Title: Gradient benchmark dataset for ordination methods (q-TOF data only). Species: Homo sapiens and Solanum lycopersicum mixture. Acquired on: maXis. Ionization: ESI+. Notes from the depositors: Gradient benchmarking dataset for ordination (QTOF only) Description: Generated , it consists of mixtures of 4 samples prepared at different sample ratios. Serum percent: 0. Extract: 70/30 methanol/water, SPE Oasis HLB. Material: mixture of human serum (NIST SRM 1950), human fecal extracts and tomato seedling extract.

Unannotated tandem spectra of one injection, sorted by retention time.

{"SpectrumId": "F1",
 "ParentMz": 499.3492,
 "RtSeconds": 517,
 "ms2": [[335.2554, 100], [481.3282, 56], [336.2588, 31], [482.3320, 16], [480.3221, 16], [317.2436, 13], [187.0728, 6], [497.3202, 5], [337.2622, 4], [483.3342, 4], [186.0662, 3], [195.0977, 2]]}

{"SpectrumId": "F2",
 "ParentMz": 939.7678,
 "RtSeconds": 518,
 "ms2": [[639.4855, 100], [357.2314, 53], [640.4890, 34], [375.2421, 24], [339.2206, 12], [358.2351, 10], [641.4898, 7], [376.2442, 5], [340.2215, 2]]}

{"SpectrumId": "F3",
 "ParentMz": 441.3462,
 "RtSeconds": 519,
 "ms2": [[165.0908, 100], [140.0675, 14], [166.0955, 13], [189.0035, 12], [205.0205, 9], [203.0204, 8], [339.2220, 7], [339.1788, 6], [137.0946, 6], [185.0166, 5], [215.0641, 5], [174.9882, 5], [213.0441, 5], [357.2227, 4], [201.0234, 4], [190.9973, 4], [203.1064, 4], [149.0963, 4], [171.1122, 4], [188.1186, 4], [205.1198, 4], [151.0743, 3], [177.0155, 3], [253.0699, 3], [123.1189, 3], [171.0306, 3], [107.0853, 3], [341.1795, 3], [217.0368, 3], [257.0483, 3], [148.9926, 3], [149.1304, 3], [167.0371, 3], [241.1950, 3], [271.0866, 3], [441.3452, 3]]}

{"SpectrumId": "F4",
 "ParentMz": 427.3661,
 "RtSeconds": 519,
 "ms2": [[165.0904, 100], [205.1224, 14], [339.2205, 13], [166.0938, 11], [357.2298, 9], [137.0949, 5], [191.1037, 5], [177.0919, 4], [179.1044, 3], [149.0926, 3], [358.2348, 3], [206.1235, 3]]}

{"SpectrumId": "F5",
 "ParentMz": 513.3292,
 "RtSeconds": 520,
 "ms2": [[341.3055, 100], [342.3077, 18], [155.0088, 13], [98.9825, 13], [453.2870, 4], [105.0710, 4], [343.3038, 4], [173.0213, 4], [95.0850, 3], [267.2703, 3], [247.0551, 3], [109.0971, 2], [511.3296, 2], [211.0404, 2], [154.9817, 2]]}

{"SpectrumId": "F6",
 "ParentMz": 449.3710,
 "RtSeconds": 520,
 "ms2": [[151.0750, 100], [191.1064, 39], [205.1223, 13], [177.0914, 10], [152.0772, 8], [169.0253, 6], [192.1130, 6], [165.0892, 6], [339.2855, 4], [430.3409, 4], [149.1303, 3], [187.1113, 3], [206.1288, 3], [113.0021, 3], [189.0940, 3], [203.1056, 2], [149.0956, 2], [412.3316, 2]]}

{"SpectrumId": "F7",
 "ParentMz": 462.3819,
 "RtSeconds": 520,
 "ms2": [[165.0903, 100], [149.0952, 18], [166.0936, 14], [426.3506, 11], [205.1213, 11], [164.0810, 10], [203.1073, 8], [189.1243, 7], [189.0907, 6], [246.1515, 5], [191.1123, 5], [217.1221, 4], [135.1128, 4], [206.1253, 4], [427.3497, 4], [190.0888, 4], [177.0933, 4], [186.1361, 4], [220.1389, 3], [214.1401, 3], [109.1023, 3], [203.1374, 3], [303.1808, 3], [173.1330, 3], [121.1034, 3], [123.1166, 3], [95.0854, 3], [175.1122, 3], [255.2156, 3], [163.1125, 3], [121.0816, 3], [149.1320, 3], [339.2223, 3], [175.0702, 2], [178.9687, 2], [314.2711, 2]]}

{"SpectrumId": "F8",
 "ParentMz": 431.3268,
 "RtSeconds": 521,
 "ms2": [[271.2055, 100], [253.1956, 66], [289.2148, 52], [161.1323, 48], [151.0741, 38], [272.2093, 22], [134.0257, 11], [205.1194, 11], [290.2199, 10], [147.1183, 9], [201.1662, 9], [162.1324, 8], [131.0849, 8], [159.1153, 8], [123.0793, 8], [173.1338, 8], [177.0911, 8], [254.1949, 8], [121.0990, 7], [199.1475, 7], [197.1315, 7], [113.0590, 7], [119.0825, 6], [413.3009, 6], [145.1019, 6], [191.1025, 6], [165.0885, 6], [213.1636, 5], [355.2654, 5], [157.1033, 5], [187.1444, 5], [107.0825, 5], [149.0956, 5], [152.0796, 5], [105.0700, 4], [149.1263, 4]]}

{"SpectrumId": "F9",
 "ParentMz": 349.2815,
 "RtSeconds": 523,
 "ms2": [[179.1426, 100], [180.1442, 11], [123.0789, 9], [109.0612, 5], [193.1575, 4], [135.0795, 2]]}

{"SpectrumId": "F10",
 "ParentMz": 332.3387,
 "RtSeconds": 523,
 "ms2": [[240.2682, 100], [91.0541, 50], [241.2722, 21], [119.0823, 7], [240.2163, 3], [137.0587, 3], [92.0586, 3], [225.0736, 2]]}

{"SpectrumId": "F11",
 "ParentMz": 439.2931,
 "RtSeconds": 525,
 "ms2": [[313.2734, 100], [155.0096, 64], [183.0407, 58], [98.9833, 57], [127.0141, 26], [314.2794, 20], [317.1778, 9], [201.0501, 6], [157.0155, 6], [123.1159, 6], [239.2367, 6], [165.0928, 5], [95.0863, 5], [109.1009, 5], [189.1702, 5], [189.0049, 5], [147.1187, 4], [184.0457, 4], [177.1644, 4], [187.1529, 4], [257.2570, 3], [131.0019, 3], [215.1832, 3], [235.0242, 3], [135.0790, 3], [235.1028, 3], [159.1118, 3], [315.2747, 3], [156.0116, 3], [185.0490, 3], [96.0890, 3], [163.1503, 3], [335.1862, 3], [149.0921, 3], [133.0917, 3], [355.1949, 3]]}

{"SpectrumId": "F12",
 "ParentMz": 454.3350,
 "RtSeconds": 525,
 "ms2": [[137.0598, 100], [321.2774, 43], [207.0983, 16], [191.1069, 15], [155.0115, 15], [177.0878, 14], [169.0263, 13], [151.0762, 12], [218.9913, 11], [203.1065, 11], [217.1237, 10], [138.0637, 10], [333.1448, 9], [165.0893, 9], [105.0703, 9], [229.0401, 9], [363.1384, 8], [95.0814, 8], [143.0827, 8], [149.0971, 8]]}

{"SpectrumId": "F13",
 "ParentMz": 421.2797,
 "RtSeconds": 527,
 "ms2": [[155.0098, 100], [137.0586, 79], [183.0407, 50], [98.9840, 40], [138.0628, 27], [419.2774, 13], [163.0741, 9], [121.0649, 7], [373.2311, 6], [208.1095, 5], [173.1268, 4], [255.2124, 4], [110.0671, 4], [197.0269, 4], [179.1002, 4], [218.1214, 4], [94.0727, 3], [293.1335, 3], [185.0399, 3]]}

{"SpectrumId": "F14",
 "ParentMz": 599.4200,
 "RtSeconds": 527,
 "ms2": [[221.1550, 100], [165.0906, 60], [203.1434, 25], [147.0814, 20], [171.1155, 19], [287.2003, 18], [166.0911, 17], [222.1590, 17], [247.1702, 15], [211.1473, 14], [133.1008, 13], [105.0677, 12], [143.0867, 12], [207.1405, 12], [173.0912, 11], [195.1359, 10], [149.0992, 9], [313.2086, 9], [167.0900, 9], [185.1332, 8], [145.1021, 8], [157.0968, 8], [197.1336, 8], [121.0950, 8], [135.0781, 8], [175.1450, 7], [229.1557, 7], [150.0483, 7], [286.1885, 7], [175.1088, 7], [209.1325, 7], [139.0738, 7], [321.2465, 7], [241.1159, 6], [156.9626, 6], [179.1438, 6]]}

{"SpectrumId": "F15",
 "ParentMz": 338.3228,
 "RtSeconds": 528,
 "ms2": [[268.2991, 100], [338.3189, 32], [269.3026, 18], [310.3183, 3], [254.2814, 2], [296.2940, 2]]}

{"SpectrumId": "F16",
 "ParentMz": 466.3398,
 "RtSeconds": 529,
 "ms2": [[294.3153, 100], [295.3171, 31], [312.3252, 27], [165.0895, 8], [155.0111, 5], [313.3300, 5], [392.2937, 4], [296.3236, 4], [373.2289, 3], [448.3177, 3], [98.9840, 2], [393.2791, 2]]}

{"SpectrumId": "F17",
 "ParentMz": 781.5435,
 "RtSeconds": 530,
 "ms2": [[184.0755, 100], [779.4488, 80], [484.3490, 35], [485.3575, 33], [483.2451, 25], [322.2411, 12], [321.2384, 11], [483.1967, 11], [363.2794, 11], [481.3262, 11], [501.1879, 10], [184.0386, 9], [355.2022, 9], [103.0388, 8], [373.1869, 8], [482.3607, 8], [155.0932, 8], [307.2176, 8], [520.2914, 8], [484.2800, 7], [501.2444, 7], [519.2994, 7], [763.4052, 7], [226.1092, 6], [369.8526, 6]]}

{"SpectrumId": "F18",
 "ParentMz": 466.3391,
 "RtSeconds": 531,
 "ms2": [[294.3149, 100], [295.3181, 24], [312.3267, 22], [165.0905, 8], [313.3283, 5], [392.2928, 5], [155.0084, 5], [448.3189, 4], [166.0945, 2], [296.3218, 2]]}

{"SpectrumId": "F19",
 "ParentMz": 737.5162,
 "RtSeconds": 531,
 "ms2": [[313.2731, 100], [321.2307, 46], [437.2067, 40], [183.0403, 36], [735.4258, 33], [408.1707, 28], [206.0988, 24]]}

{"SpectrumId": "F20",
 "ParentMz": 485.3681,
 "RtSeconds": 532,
 "ms2": [[321.2777, 100], [322.2807, 39], [176.9893, 11], [445.2737, 10], [483.3491, 8], [195.1386, 7], [165.0844, 7], [169.1059, 6], [170.9773, 6], [319.2565, 6], [211.0224, 5], [133.1039, 5], [186.0575, 5], [483.2503, 5]]}

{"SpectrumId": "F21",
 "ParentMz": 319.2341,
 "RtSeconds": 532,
 "ms2": [[165.0922, 100], [166.0930, 21], [137.0941, 19], [205.1223, 11], [109.0989, 9], [165.0555, 6], [213.1665, 5]]}

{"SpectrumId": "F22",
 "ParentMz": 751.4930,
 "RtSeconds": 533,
 "ms2": [[184.0734, 100], [622.0430, 65], [748.4199, 62], [191.1047, 54], [485.3649, 49], [535.0497, 48], [505.3931, 44]]}

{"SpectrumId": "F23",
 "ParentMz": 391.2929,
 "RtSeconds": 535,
 "ms2": [[137.0594, 100], [177.0902, 78], [165.0906, 38], [191.1062, 29], [163.0759, 17], [178.0920, 13], [164.0814, 10], [138.0616, 9], [151.0733, 8], [373.2737, 7], [161.0947, 5], [192.1114, 5], [121.1003, 4], [175.1096, 4], [189.0895, 4], [147.1129, 4], [109.0650, 4], [121.0652, 4], [176.0779, 4], [175.0757, 3], [292.0064, 3], [355.2641, 3], [145.0990, 3], [166.0956, 3], [372.2738, 3], [137.0903, 3], [173.0919, 3], [205.1244, 3], [206.9665, 3], [389.2344, 2], [365.3178, 2], [161.0593, 2], [250.0892, 2]]}

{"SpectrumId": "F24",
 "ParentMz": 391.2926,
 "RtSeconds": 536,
 "ms2": [[137.0589, 100], [177.0902, 63], [191.1062, 24], [163.0756, 16], [165.0920, 15], [138.0639, 12], [109.0630, 7], [178.0959, 5], [149.0944, 5], [166.0924, 5], [151.0743, 4], [192.1092, 3], [205.1252, 3], [161.0950, 3], [150.0672, 2], [173.0972, 2], [121.0632, 2], [175.0800, 2], [177.0527, 2], [189.1295, 2]]}

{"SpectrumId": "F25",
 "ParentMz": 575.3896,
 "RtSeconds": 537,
 "ms2": [[517.3740, 100], [518.3691, 24], [198.1889, 8], [301.1438, 7], [201.1239, 7]]}

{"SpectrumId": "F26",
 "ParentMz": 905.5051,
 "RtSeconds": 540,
 "ms2": [[485.3589, 100], [484.3557, 69], [443.3393, 62], [681.3358, 61], [165.0912, 60], [183.0459, 48], [233.1529, 41], [743.4354, 39], [682.3366, 33], [314.2794, 31], [373.2348, 30], [627.2667, 29], [486.3570, 29], [636.4672, 28], [444.3550, 28], [519.2919, 27], [299.1201, 25], [141.0548, 25], [249.1539, 25], [355.2234, 24], [444.1555, 23], [469.2575, 23], [374.2318, 22]]}

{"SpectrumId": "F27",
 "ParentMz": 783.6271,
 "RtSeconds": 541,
 "ms2": [[485.3589, 100], [484.3521, 37], [486.3628, 31], [487.3658, 4], [321.2770, 4], [184.0733, 3], [483.3429, 2]]}

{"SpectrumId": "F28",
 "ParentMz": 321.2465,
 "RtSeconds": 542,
 "ms2": [[219.1234, 100], [231.0886, 93], [233.1025, 50], [243.1427, 47], [218.1105, 40], [217.1238, 33], [188.7769, 32], [171.0702, 32], [205.0770, 31], [217.8683, 31]]}

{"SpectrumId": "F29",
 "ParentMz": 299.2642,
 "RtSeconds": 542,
 "ms2": [[109.0991, 100], [123.1165, 79], [95.0848, 74], [107.0845, 66], [141.1258, 54], [133.1002, 54], [81.0683, 45], [105.0683, 36], [119.0845, 33], [93.0683, 24], [91.0529, 23], [147.1139, 22], [151.1480, 20], [253.2515, 19], [245.2239, 17], [121.1007, 15], [161.1320, 14], [235.2428, 14], [97.1032, 13], [135.1172, 13], [134.1029, 12], [183.1746, 11], [175.1470, 11], [137.1306, 11], [263.2415, 11], [96.0877, 11], [149.1310, 11], [110.1015, 10], [111.1124, 9], [165.1674, 9], [151.1103, 9], [163.1449, 9], [108.0905, 8], [120.0896, 8], [169.1577, 8], [189.1629, 7]]}

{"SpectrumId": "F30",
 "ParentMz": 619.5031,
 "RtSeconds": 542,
 "ms2": [[321.2398, 100], [322.2431, 20], [540.0061, 3]]}

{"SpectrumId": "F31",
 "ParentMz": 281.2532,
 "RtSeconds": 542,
 "ms2": [[95.0835, 100], [109.1005, 75], [105.0694, 53], [107.0831, 51], [119.0834, 50], [81.0690, 48], [93.0695, 41], [123.1140, 38], [91.0525, 33], [121.0993, 29], [133.1005, 25], [147.1156, 21], [106.0733, 17], [135.1143, 16], [79.0542, 16], [137.0958, 15], [141.1247, 14], [175.1473, 13], [97.1016, 12], [149.1337, 11], [161.1324, 11], [96.0884, 10], [120.0887, 9], [137.1331, 9], [183.1704, 8], [149.0228, 7], [145.1034, 6], [124.1183, 6], [147.0960, 6], [189.1631, 6], [110.1052, 5], [253.2577, 5], [80.0564, 5], [169.1581, 5], [245.2261, 5], [117.0674, 5]]}

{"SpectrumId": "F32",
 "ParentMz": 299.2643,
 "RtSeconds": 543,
 "ms2": [[109.1000, 100], [95.0845, 94], [123.1154, 69], [107.0838, 66], [141.1264, 52], [81.0689, 45], [105.0687, 44], [133.1001, 34], [121.1011, 30], [91.0538, 26], [147.1158, 26], [245.2247, 26], [119.0846, 25], [253.2538, 21], [161.1319, 21], [183.1718, 17], [97.0996, 15], [235.2438, 15], [189.1643, 15], [79.0542, 14], [124.1177, 14], [137.1321, 12], [175.1463, 12], [135.1166, 11], [96.0881, 11], [169.1596, 10], [111.1144, 10], [149.1315, 9], [163.1449, 9], [93.0709, 8], [263.2376, 8], [246.2340, 7], [110.1030, 7], [219.2126, 7], [97.0625, 7], [148.1181, 6]]}

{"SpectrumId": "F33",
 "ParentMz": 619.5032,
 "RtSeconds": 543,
 "ms2": [[321.2397, 100], [322.2431, 20], [540.0070, 3], [323.2457, 2]]}

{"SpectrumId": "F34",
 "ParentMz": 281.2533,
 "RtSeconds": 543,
 "ms2": [[95.0838, 100], [123.1162, 67], [91.0528, 53], [109.1005, 52], [133.1011, 52], [105.0679, 50], [107.0849, 44], [81.0687, 35], [119.0852, 33], [147.1163, 24], [79.0527, 22], [121.0978, 21], [93.0676, 17], [161.1320, 12], [149.1323, 12], [97.0989, 10], [96.0893, 10], [106.0714, 8], [245.2282, 7], [263.2382, 7], [183.1732, 7], [109.0661, 6], [141.1279, 6], [110.1067, 6], [165.1272, 6], [235.2450, 6], [148.1191, 6], [77.0386, 5], [181.1563, 5], [137.1344, 5], [99.0803, 5], [120.0863, 5], [175.1459, 5], [219.0568, 5], [135.1158, 4], [97.0631, 4]]}

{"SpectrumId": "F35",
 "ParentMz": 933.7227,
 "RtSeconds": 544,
 "ms2": [[635.4548, 100], [636.4579, 36], [355.2155, 24], [373.2261, 12], [637.4612, 8], [337.2048, 4], [356.2185, 4], [374.2292, 2]]}

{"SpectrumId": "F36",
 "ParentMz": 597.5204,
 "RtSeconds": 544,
 "ms2": [[299.2577, 100], [141.1267, 34], [253.2526, 25], [281.2481, 22], [300.2621, 20], [263.2366, 19], [245.2260, 18], [123.1160, 7], [235.2430, 5], [111.1154, 5], [179.1424, 4], [97.1002, 4], [133.1011, 4], [109.1001, 4], [282.2518, 4], [175.1473, 4], [254.2547, 4], [107.0850, 4], [246.2303, 4], [163.1475, 4], [264.2411, 3], [151.1116, 3], [147.1158, 3], [161.1320, 3], [95.0844, 3], [193.1575, 3], [142.1299, 3], [137.1311, 3], [165.1263, 3], [179.1775, 3], [169.1577, 3], [207.1744, 2], [125.1311, 2], [301.2629, 2], [181.1577, 2], [151.1458, 2]]}

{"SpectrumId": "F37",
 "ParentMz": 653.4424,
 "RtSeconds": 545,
 "ms2": [[371.1880, 100], [373.1883, 46], [215.0570, 26], [372.1894, 21], [375.1848, 17], [271.0862, 15], [289.0941, 14], [374.1931, 12], [299.1148, 12], [391.1974, 11], [353.1769, 11], [355.1781, 10], [203.0223, 9], [217.0517, 9], [273.0802, 7], [189.0063, 7], [284.0947, 6], [291.0905, 6], [285.0961, 5], [370.1919, 5], [351.1595, 5], [651.4248, 5], [297.0986, 5], [350.1504, 5], [177.0072, 5], [369.1760, 5], [191.0204, 4], [298.1068, 4], [185.0108, 4], [257.0680, 4], [393.1885, 4], [174.9898, 3], [392.2036, 3], [301.1057, 3], [191.0008, 3], [173.0077, 3]]}

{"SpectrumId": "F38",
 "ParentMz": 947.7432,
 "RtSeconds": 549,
 "ms2": [[484.3518, 100], [485.3585, 85], [486.3602, 20], [321.2762, 4], [487.3654, 3], [483.3414, 3]]}

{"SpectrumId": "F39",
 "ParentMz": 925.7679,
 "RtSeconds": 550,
 "ms2": [[165.0906, 100], [445.3674, 13], [166.0934, 11], [205.1225, 5], [427.3591, 4], [446.3718, 4], [461.2675, 2], [428.3564, 2]]}

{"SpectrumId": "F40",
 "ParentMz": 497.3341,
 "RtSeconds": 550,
 "ms2": [[155.0093, 100], [98.9825, 42], [173.0236, 5], [229.0423, 4], [165.0909, 3], [373.2124, 3], [483.3398, 3], [157.0138, 3], [495.3532, 2], [147.1170, 2], [156.0082, 2]]}
